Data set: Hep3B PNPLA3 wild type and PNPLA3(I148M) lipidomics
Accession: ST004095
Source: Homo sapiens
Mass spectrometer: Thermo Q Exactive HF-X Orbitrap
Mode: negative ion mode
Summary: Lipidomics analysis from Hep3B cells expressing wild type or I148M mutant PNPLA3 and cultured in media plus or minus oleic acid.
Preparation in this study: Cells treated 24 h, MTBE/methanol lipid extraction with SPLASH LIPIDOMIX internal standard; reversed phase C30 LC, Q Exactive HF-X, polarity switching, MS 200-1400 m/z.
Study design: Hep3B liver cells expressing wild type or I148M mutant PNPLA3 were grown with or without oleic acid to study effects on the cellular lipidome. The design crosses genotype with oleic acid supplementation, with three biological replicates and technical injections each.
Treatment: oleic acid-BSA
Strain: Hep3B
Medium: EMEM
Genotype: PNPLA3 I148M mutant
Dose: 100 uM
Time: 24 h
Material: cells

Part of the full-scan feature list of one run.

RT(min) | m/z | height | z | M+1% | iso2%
19.15 | 1489.937 | 4.9e4 | - | - | -
19.16 | 1516.951 | 1.1e5 | 1 | 64 | -
19.16 | 712.988 | 1.0e5 | - | - | -
19.16 | 1651.925 | 4.0e4 | 1 | 82 | -
19.18 | 1583.935 | 7.0e4 | 1 | 105 | 42
19.18 | 1463.995 | 4.5e4 | 1 | 104 | -
19.18 | 1510.939 | 3.8e4 | - | - | -
19.19 | 285.207 | 4.1e4 | - | - | -
19.21 | 1515.948 | 1.3e5 | - | - | -
19.21 | 712.487 | 1.2e5 | 1 | 53 | -
19.21 | 486.422 | 4.1e4 | - | - | -
19.21 | 542.486 | 3.8e4 | - | - | -
19.22 | 248.972 | 2.9e5 | - | - | -
19.22 | 293.176 | 2.8e5 | - | - | -
19.22 | 514.454 | 4.9e4 | - | - | -
19.22 | 290.865 | 4.0e4 | - | - | -
19.22 | 831.649 | 3.8e4 | - | - | -
19.24 | 639.593 | 1.2e5 | - | - | -
19.24 | 584.533 | 1.1e5 | - | - | -
19.24 | 481.332 | 9.4e4 | 1 | 43 | -
19.24 | 236.105 | 7.5e4 | - | - | -
19.24 | 1611.956 | 3.7e4 | - | - | -
19.25 | 565.556 | 2.4e5 | - | - | -
19.25 | 611.561 | 1.9e5 | - | - | -
19.25 | 556.501 | 1.6e5 | - | - | -
19.25 | 695.655 | 5.8e4 | - | - | -
19.25 | 645.150 | 3.9e4 | - | - | -
19.26 | 725.495 | 1.1e5 | 2 | 105 | -
19.26 | 529.471 | 4.4e4 | - | - | -
19.26 | 229.144 | 3.7e4 | - | - | -
19.26 | 297.243 | 3.7e4 | - | - | -
19.28 | 708.688 | 1.6e5 | - | - | -
19.28 | 862.685 | 6.1e4 | 1 | 55 | -
19.28 | 1677.938 | 4.6e4 | 1 | 85 | -
19.30 | 1541.964 | 1.3e5 | 1 | 91 | 47
19.30 | 1609.951 | 7.4e4 | 1 | 108 | -
19.30 | 1294.125 | 6.1e4 | 1 | 93 | -
19.30 | 761.604 | 4.2e4 | - | - | -
19.33 | 640.595 | 6.4e4 | - | - | -
19.34 | 485.420 | 9.6e4 | - | - | -
19.34 | 566.560 | 9.5e4 | - | - | -
19.34 | 570.517 | 3.7e4 | - | - | -
19.35 | 612.564 | 8.6e4 | - | - | -
19.37 | 1413.977 | 1.5e5 | 1 | 84 | 43
19.37 | 1500.994 | 5.0e4 | - | - | -
19.37 | 280.898 | 4.4e4 | - | - | -
19.39 | 531.408 | 5.1e4 | - | - | -
19.39 | 214.493 | 4.9e4 | - | - | -
19.39 | 248.936 | 4.2e4 | - | - | -
19.40 | 1479.012 | 1.9e5 | - | - | -
19.40 | 1461.976 | 5.8e4 | 1 | 74 | -
19.42 | 1439.995 | 2.5e5 | 1 | 91 | 49
19.42 | 249.028 | 7.8e4 | - | - | -
19.42 | 848.771 | 4.9e4 | - | - | -
19.42 | 581.138 | 4.6e4 | - | - | -
19.42 | 1502.004 | 4.3e4 | - | - | -
19.42 | 410.951 | 4.0e4 | - | - | -
19.42 | 326.187 | 3.9e4 | - | - | -
19.42 | 394.892 | 3.6e4 | - | - | -
19.43 | 583.530 | 2.7e5 | - | - | -
19.43 | 248.888 | 1.6e5 | - | - | -
19.43 | 504.936 | 1.5e5 | - | - | -
19.43 | 536.884 | 1.1e5 | - | - | -
19.43 | 538.959 | 8.1e4 | - | - | -
19.43 | 822.757 | 6.1e4 | - | - | -
19.43 | 248.941 | 5.9e4 | - | - | -
19.43 | 464.954 | 4.4e4 | - | - | -
19.43 | 624.868 | 4.3e4 | - | - | -
19.43 | 300.902 | 3.7e4 | - | - | -
19.44 | 249.036 | 7.6e4 | - | - | -
19.44 | 582.880 | 6.6e4 | - | - | -
19.44 | 364.880 | 3.8e4 | - | - | -
19.44 | 376.903 | 3.6e4 | - | - | -
19.46 | 1466.011 | 7.1e4 | 1 | 79 | 63
19.46 | 578.869 | 3.6e4 | - | - | -
19.48 | 714.623 | 3.7e4 | - | - | -
19.49 | 294.951 | 1.9e5 | - | - | -
19.49 | 604.871 | 4.4e4 | - | - | -
19.49 | 606.947 | 4.1e4 | - | - | -
19.51 | 1592.373 | 5.5e4 | 1 | 112 | -
19.51 | 1376.966 | 5.4e4 | 1 | 41 | -
19.51 | 288.140 | 5.2e4 | - | - | -
19.51 | 1013.826 | 4.6e4 | 1 | 93 | -
19.51 | 570.517 | 3.9e4 | - | - | -
19.52 | 995.876 | 1.9e5 | 1 | 69 | 22
19.54 | 843.592 | 4.6e4 | - | - | -
19.54 | 720.590 | 4.1e4 | - | - | -
19.55 | 1375.963 | 5.8e4 | - | - | -
19.57 | 1401.978 | 3.0e5 | 1 | 93 | 50
19.57 | 579.572 | 1.7e5 | - | - | -
19.57 | 244.985 | 1.2e5 | - | - | -
19.57 | 1432.008 | 5.7e4 | - | - | -
19.58 | 555.498 | 3.4e5 | - | - | -
19.58 | 1449.977 | 3.1e5 | 1 | 88 | -
19.58 | 499.435 | 2.9e5 | 1 | 41 | 6
19.58 | 1517.964 | 1.2e5 | 1 | 71 | -
19.58 | 513.451 | 1.1e5 | - | - | -
19.58 | 407.168 | 9.8e4 | - | - | -
19.58 | 541.483 | 9.1e4 | - | - | -
19.58 | 229.905 | 6.4e4 | - | - | -
